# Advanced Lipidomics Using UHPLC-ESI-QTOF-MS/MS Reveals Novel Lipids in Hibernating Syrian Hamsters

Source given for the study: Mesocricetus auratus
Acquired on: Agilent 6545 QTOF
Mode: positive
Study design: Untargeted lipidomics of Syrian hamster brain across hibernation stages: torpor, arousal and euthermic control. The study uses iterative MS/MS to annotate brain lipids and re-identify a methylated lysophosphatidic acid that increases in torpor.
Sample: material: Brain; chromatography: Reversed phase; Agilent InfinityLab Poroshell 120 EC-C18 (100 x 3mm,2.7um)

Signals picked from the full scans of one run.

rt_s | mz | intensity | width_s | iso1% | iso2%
56 | 481.292 | 5.5e2 | 9 | - | -
56 | 349.235 | 5.3e2 | 8 | - | -
56 | 345.240 | 4.8e2 | 10 | - | -
56 | 184.170 | 4.8e2 | 10 | - | -
56 | 526.278 | 4.6e2 | 8 | - | -
58 | 383.219 | 8.3e2 | 9 | - | -
58 | 500.378 | 7.9e2 | 31 | - | -
58 | 300.253 | 7.1e2 | 3 | - | -
58 | 330.264 | 6.7e2 | 9 | - | -
58 | 363.216 | 6.2e2 | 14 | - | -
58 | 368.245 | 5.8e2 | 7 | - | -
58 | 381.227 | 5.4e2 | 13 | - | -
58 | 552.330 | 5.2e2 | 8 | - | -
58 | 415.278 | 5.1e2 | 10 | - | -
58 | 439.280 | 1.8e3 | 5 | 37 | -
58 | 351.194 | 1.8e3 | 7 | 25 | -
58 | 349.178 | 1.3e3 | 6 | - | -
58 | 254.185 | 9.3e2 | 4 | - | -
58 | 508.267 | 8.4e2 | 11 | - | -
58 | 371.256 | 7.8e2 | 15 | - | -
58 | 201.160 | 5.3e2 | 4 | - | -
58 | 533.393 | 5.0e2 | 7 | - | -
58 | 578.309 | 4.9e2 | 7 | - | -
58 | 371.218 | 4.8e2 | 11 | - | -
58 | 312.253 | 4.5e2 | 6 | - | -
58 | 176.122 | 1.1e3 | 25 | - | -
58 | 369.238 | 7.4e2 | 7 | - | -
58 | 510.318 | 7.3e2 | 6 | - | -
58 | 526.314 | 5.7e2 | 4 | - | -
58 | 419.184 | 5.7e2 | 8 | - | -
58 | 508.304 | 5.6e2 | 3 | - | -
58 | 343.225 | 5.1e2 | 11 | - | -
58 | 307.225 | 4.8e2 | 3 | - | -
59 | 443.310 | 9.9e2 | 23 | - | -
59 | 550.314 | 8.3e2 | 9 | - | -
59 | 459.307 | 7.0e2 | 11 | - | -
59 | 164.128 | 5.9e2 | 24 | - | -
59 | 381.203 | 5.8e2 | 7 | - | -
59 | 387.252 | 5.3e2 | 12 | - | -
59 | 668.377 | 5.2e2 | 6 | - | -
59 | 415.319 | 4.9e2 | 8 | - | -
59 | 608.319 | 4.7e2 | 9 | - | -
59 | 310.211 | 4.6e2 | 6 | - | -
60 | 383.252 | 2.0e3 | 3 | - | -
60 | 393.265 | 1.4e3 | 2 | - | -
60 | 401.302 | 1.3e3 | 10 | - | -
60 | 457.291 | 1.2e3 | 9 | 30 | -
60 | 419.311 | 9.6e2 | 8 | - | -
60 | 346.259 | 8.0e2 | 10 | - | -
60 | 389.300 | 7.3e2 | 16 | - | -
60 | 650.366 | 6.6e2 | 6 | - | -
60 | 487.343 | 6.1e2 | 5 | - | -
60 | 313.213 | 5.9e2 | 4 | - | -
60 | 458.354 | 5.9e2 | 6 | - | -
60 | 463.336 | 5.8e2 | 4 | - | -
60 | 549.389 | 5.6e2 | 6 | - | -
60 | 435.305 | 5.5e2 | 4 | - | -
60 | 505.371 | 5.3e2 | 2 | - | -
60 | 343.221 | 5.3e2 | 6 | - | -
60 | 501.316 | 5.2e2 | 12 | - | -
60 | 694.425 | 5.1e2 | 7 | - | -
60 | 149.023 | 5.0e2 | 8 | - | -
60 | 109.101 | 4.9e2 | 16 | - | -
60 | 328.248 | 4.8e2 | 8 | - | -
60 | 499.302 | 4.7e2 | 10 | - | -
60 | 432.333 | 4.6e2 | 7 | - | -
60 | 133.100 | 4.6e2 | 5 | - | -
60 | 255.170 | 1.9e3 | 2 | - | -
60 | 337.235 | 1.8e3 | 10 | - | -
60 | 455.275 | 1.4e3 | 7 | 46 | -
60 | 399.214 | 9.4e2 | 11 | - | -
60 | 485.323 | 8.4e2 | 4 | - | -
60 | 202.180 | 8.0e2 | 6 | - | -
60 | 396.278 | 7.9e2 | 3 | - | -
60 | 652.381 | 7.6e2 | 9 | 64 | -
60 | 391.253 | 7.5e2 | 4 | - | -
60 | 708.442 | 7.2e2 | 4 | 53 | -
60 | 427.245 | 7.2e2 | 10 | - | -
60 | 361.236 | 7.0e2 | 9 | - | -
60 | 536.298 | 6.8e2 | 10 | - | -
60 | 638.366 | 6.4e2 | 6 | 61 | -
60 | 450.267 | 6.2e2 | 4 | - | -
60 | 469.327 | 6.2e2 | 10 | - | -
60 | 521.352 | 6.1e2 | 3 | - | -
60 | 636.350 | 6.1e2 | 7 | - | -
60 | 431.313 | 6.1e2 | 6 | - | -
60 | 444.312 | 5.9e2 | 3 | - | -
60 | 654.363 | 5.7e2 | 6 | - | -
60 | 710.425 | 5.3e2 | 4 | - | -
60 | 568.324 | 4.8e2 | 10 | - | -
60 | 312.192 | 4.7e2 | 7 | - | -
60 | 475.339 | 4.7e2 | 2 | - | -
60 | 367.188 | 1.7e3 | 11 | 28 | -
60 | 395.280 | 1.5e3 | 2 | - | -
60 | 313.237 | 1.0e3 | 12 | - | -
60 | 445.327 | 8.1e2 | 7 | - | -
60 | 373.305 | 7.7e2 | 8 | - | -
60 | 483.305 | 6.7e2 | 11 | - | -
60 | 443.238 | 5.9e2 | 7 | - | -
60 | 423.284 | 5.8e2 | 9 | - | -
60 | 439.313 | 5.7e2 | 6 | - | -
60 | 414.285 | 5.0e2 | 10 | - | -
60 | 100.076 | 5.0e2 | 10 | - | -
60 | 724.435 | 5.0e2 | 8 | - | -
60 | 465.294 | 5.0e2 | 3 | - | -
61 | 417.296 | 1.3e3 | 15 | - | -
61 | 312.224 | 7.7e2 | 6 | - | -
61 | 257.186 | 7.6e2 | 7 | - | -
61 | 467.310 | 7.1e2 | 7 | - | -
61 | 178.123 | 6.1e2 | 16 | - | -
61 | 359.215 | 6.0e2 | 3 | - | -
61 | 558.422 | 5.9e2 | 7 | - | -
61 | 275.201 | 5.8e2 | 14 | - | -
61 | 447.343 | 5.6e2 | 23 | - | -
61 | 267.232 | 5.1e2 | 19 | - | -
61 | 509.271 | 4.8e2 | 8 | - | -
61 | 437.263 | 5.7e2 | 9 | - | -
61 | 455.311 | 5.5e2 | 15 | - | -
61 | 456.349 | 5.4e2 | 2 | - | -
61 | 325.235 | 5.3e2 | 11 | - | -
61 | 332.279 | 4.6e2 | 10 | - | -
61 | 316.239 | 4.6e2 | 5 | - | -
62 | 130.097 | 9.1e2 | 26 | - | -
62 | 430.244 | 9.1e2 | 3 | - | -
63 | 374.273 | 7.2e2 | 5 | - | -
63 | 339.261 | 6.6e2 | 2 | - | -
63 | 393.272 | 6.4e2 | 5 | - | -
63 | 505.376 | 5.1e2 | 2 | - | -
63 | 307.167 | 5.3e2 | 4 | - | -
63 | 291.194 | 8.3e2 | 5 | - | -
63 | 144.927 | 7.1e2 | 15 | - | -
63 | 281.211 | 5.0e2 | 25 | - | -
63 | 356.263 | 4.6e2 | 10 | - | -
64 | 400.305 | 1.8e3 | 11 | - | -
64 | 269.211 | 1.5e3 | 3 | - | -
64 | 395.292 | 7.3e2 | 8 | - | -
64 | 138.128 | 4.8e2 | 2 | - | -
64 | 251.200 | 1.4e3 | 5 | - | -
64 | 523.361 | 1.0e3 | 11 | - | -
64 | 366.301 | 9.8e2 | 3 | - | -
64 | 327.264 | 7.2e2 | 4 | - | -
64 | 253.216 | 5.2e2 | 7 | - | -
64 | 453.167 | 1.4e3 | 3 | - | -
64 | 447.299 | 1.0e3 | 7 | - | -
64 | 341.263 | 9.7e2 | 19 | - | -
64 | 268.201 | 8.1e2 | 5 | - | -
64 | 505.355 | 6.2e2 | 10 | - | -
64 | 511.280 | 6.0e2 | 3 | - | -
64 | 471.300 | 6.0e2 | 5 | - | -
64 | 491.333 | 5.8e2 | 7 | - | -
64 | 544.364 | 5.8e2 | 5 | - | -
64 | 321.242 | 5.6e2 | 11 | - | -
64 | 502.282 | 5.6e2 | 2 | - | -
64 | 107.086 | 5.1e2 | 5 | - | -
64 | 487.273 | 5.0e2 | 3 | - | -
64 | 502.317 | 4.7e2 | 3 | - | -
65 | 382.295 | 1.8e3 | 10 | - | -
65 | 281.138 | 1.7e3 | 3 | - | -
65 | 135.080 | 1.6e3 | 3 | - | -
65 | 507.365 | 1.6e3 | 4 | - | -
65 | 460.270 | 1.3e3 | 3 | - | -
65 | 397.199 | 1.1e3 | 4 | - | -
65 | 548.321 | 1.1e3 | 3 | - | -
65 | 562.337 | 1.0e3 | 3 | - | -
65 | 431.305 | 1.0e3 | 5 | - | -
65 | 516.331 | 9.0e2 | 3 | - | -
65 | 560.326 | 8.8e2 | 4 | - | -
65 | 488.297 | 8.3e2 | 2 | - | -
65 | 574.338 | 8.3e2 | 3 | 39 | -
65 | 295.117 | 7.8e2 | 3 | - | -
65 | 397.305 | 5.4e2 | 23 | - | -
65 | 401.266 | 5.1e2 | 4 | - | -
65 | 457.290 | 5.0e2 | 7 | - | -
65 | 399.285 | 8.0e2 | 11 | - | -
65 | 449.312 | 6.1e2 | 5 | - | -
65 | 475.338 | 5.7e2 | 5 | - | -
65 | 505.382 | 5.4e2 | 3 | - | -
66 | 416.337 | 9.4e2 | 6 | - | -
66 | 414.321 | 5.8e2 | 4 | - | -
66 | 432.332 | 5.6e2 | 11 | - | -
66 | 124.112 | 4.8e2 | 15 | - | -
67 | 324.228 | 4.7e2 | 8 | - | -
67 | 368.300 | 7.3e2 | 4 | - | -
67 | 337.273 | 5.1e2 | 5 | - | -
67 | 119.993 | 4.6e2 | 2 | - | -
67 | 497.308 | 6.0e2 | 4 | - | -
67 | 457.327 | 5.8e2 | 20 | - | -
67 | 431.259 | 4.9e2 | 6 | - | -
68 | 130.087 | 7.8e2 | 14 | - | -
68 | 156.077 | 1.3e3 | 31 | - | -
68 | 510.319 | 5.3e2 | 7 | - | -
68 | 599.388 | 5.0e2 | 4 | - | -
68 | 341.268 | 8.2e2 | 3 | - | -
68 | 465.262 | 5.6e2 | 11 | - | -
69 | 383.253 | 6.7e2 | 4 | - | -
69 | 505.363 | 4.9e2 | 2 | - | -
69 | 463.338 | 4.7e2 | 5 | - | -
69 | 135.044 | 4.6e2 | 4 | - | -
69 | 147.114 | 6.8e2 | 12 | - | -
70 | 355.258 | 2.1e3 | 4 | - | -
